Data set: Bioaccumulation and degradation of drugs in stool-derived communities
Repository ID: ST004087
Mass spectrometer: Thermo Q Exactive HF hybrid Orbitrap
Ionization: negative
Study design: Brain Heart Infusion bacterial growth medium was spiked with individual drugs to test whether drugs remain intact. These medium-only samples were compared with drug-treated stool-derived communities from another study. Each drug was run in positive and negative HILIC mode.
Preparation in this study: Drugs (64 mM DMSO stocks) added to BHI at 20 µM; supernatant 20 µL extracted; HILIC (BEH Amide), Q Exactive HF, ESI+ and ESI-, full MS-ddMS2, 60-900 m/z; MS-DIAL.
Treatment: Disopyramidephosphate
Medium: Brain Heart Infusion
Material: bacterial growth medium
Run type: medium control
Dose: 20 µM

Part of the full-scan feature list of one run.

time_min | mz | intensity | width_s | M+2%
2.51 | 622.891 | 2.7e5 | 3 | -
2.51 | 523.252 | 2.3e5 | 3 | -
2.51 | 281.112 | 1.9e5 | 4 | -
2.51 | 386.940 | 1.8e5 | 4 | -
2.51 | 827.357 | 1.7e5 | 2 | -
2.51 | 267.060 | 9.0e5 | 2 | -
2.51 | 759.369 | 2.6e5 | 2 | -
2.51 | 289.081 | 2.2e5 | 2 | -
2.51 | 894.842 | 2.2e5 | 3 | -
2.51 | 520.004 | 1.3e5 | 2 | -
2.52 | 248.054 | 1.4e6 | 3 | -
2.52 | 316.041 | 9.8e5 | 3 | -
2.52 | 335.047 | 3.9e5 | 2 | -
2.52 | 384.029 | 3.6e5 | 3 | -
2.52 | 452.017 | 2.1e5 | 2 | -
2.52 | 84.990 | 2.1e5 | 3 | -
2.52 | 403.035 | 1.7e5 | 2 | -
2.52 | 289.042 | 1.4e5 | 2 | -
2.52 | 212.115 | 1.4e5 | 2 | -
2.53 | 860.849 | 5.6e5 | 3 | -
2.53 | 102.956 | 3.0e5 | 3 | -
2.53 | 337.100 | 2.5e5 | 4 | -
2.53 | 184.059 | 4.6e5 | 2 | -
2.53 | 223.083 | 3.7e5 | 4 | -
2.53 | 228.049 | 2.9e5 | 2 | -
2.53 | 172.006 | 1.6e5 | 3 | -
2.54 | 323.084 | 9.9e5 | 2 | -
2.54 | 299.123 | 7.3e5 | 2 | -
2.54 | 475.181 | 5.2e5 | 3 | -
2.54 | 391.071 | 3.7e5 | 2 | -
2.54 | 215.997 | 2.6e5 | 3 | -
2.54 | 297.070 | 2.6e5 | 3 | -
2.54 | 495.190 | 2.6e5 | 3 | -
2.54 | 367.110 | 2.5e5 | 2 | -
2.54 | 353.094 | 2.3e5 | 2 | -
2.54 | 543.169 | 2.1e5 | 2 | -
2.54 | 112.648 | 1.7e5 | 2 | -
2.54 | 459.059 | 1.7e5 | 2 | -
2.54 | 553.231 | 1.6e5 | 5 | -
2.55 | 116.920 | 1.0e6 | 7 | -
2.55 | 101.933 | 8.5e5 | 7 | -
2.55 | 473.208 | 7.0e5 | 3 | -
2.55 | 99.925 | 5.4e5 | 5 | -
2.55 | 145.923 | 5.1e5 | 7 | -
2.55 | 113.925 | 4.2e5 | 7 | -
2.55 | 98.938 | 3.9e5 | 6 | -
2.55 | 117.918 | 3.0e5 | 3 | -
2.55 | 360.128 | 2.9e5 | 2 | -
2.55 | 156.077 | 2.2e5 | 2 | -
2.55 | 142.928 | 2.2e5 | 5 | -
2.55 | 102.931 | 2.1e5 | 7 | -
2.55 | 296.135 | 1.8e5 | 2 | -
2.55 | 378.128 | 1.8e5 | 3 | -
2.55 | 624.266 | 1.7e5 | 2 | -
2.55 | 574.225 | 1.5e5 | 2 | -
2.55 | 331.998 | 1.5e6 | 3 | -
2.55 | 399.985 | 1.1e6 | 3 | -
2.55 | 113.007 | 1.1e6 | 3 | -
2.55 | 467.972 | 8.6e5 | 2 | -
2.55 | 535.960 | 5.7e5 | 2 | -
2.55 | 603.948 | 4.7e5 | 2 | -
2.55 | 671.936 | 4.2e5 | 2 | -
2.55 | 739.924 | 2.8e5 | 2 | -
2.56 | 227.077 | 1.2e6 | 3 | -
2.56 | 483.022 | 2.9e5 | 2 | -
2.56 | 270.146 | 2.1e5 | 2 | -
2.56 | 618.998 | 1.8e5 | 2 | -
2.56 | 287.069 | 1.5e5 | 3 | -
2.56 | 278.115 | 1.5e5 | 3 | -
2.57 | 219.081 | 1.4e6 | 3 | -
2.57 | 506.237 | 1.4e6 | 3 | -
2.57 | 284.162 | 1.0e6 | 3 | -
2.57 | 131.034 | 8.2e5 | 4 | -
2.57 | 499.205 | 7.8e5 | 3 | -
2.57 | 602.284 | 7.4e5 | 3 | -
2.57 | 370.162 | 4.4e5 | 4 | -
2.57 | 285.107 | 4.4e5 | 4 | -
2.57 | 316.188 | 4.2e5 | 4 | -
2.57 | 272.162 | 4.1e5 | 3 | -
2.57 | 201.981 | 3.9e5 | 2 | -
2.57 | 415.035 | 3.9e5 | 2 | -
2.57 | 305.018 | 3.8e5 | 3 | -
2.57 | 416.131 | 3.8e5 | 3 | -
2.57 | 369.214 | 3.7e5 | 2 | -
2.57 | 443.179 | 3.7e5 | 3 | -
2.57 | 358.198 | 3.3e5 | 3 | -
2.57 | 512.273 | 3.3e5 | 2 | -
2.57 | 95.013 | 3.0e5 | 3 | -
2.57 | 342.131 | 2.9e5 | 2 | -
2.57 | 569.258 | 2.9e5 | 3 | -
2.57 | 341.183 | 2.4e5 | 13 | -
2.58 | 124.007 | 1.3e6 | 2 | -
2.58 | 381.188 | 1.2e6 | 2 | -
2.58 | 338.110 | 1.1e6 | 2 | -
2.58 | 129.032 | 8.5e5 | 2 | -
2.58 | 411.199 | 8.3e5 | 2 | -
2.58 | 347.047 | 8.2e5 | 2 | -
2.58 | 356.146 | 7.2e5 | 3 | -
2.58 | 399.144 | 5.2e5 | 1 | -
2.58 | 201.051 | 4.6e5 | 2 | -
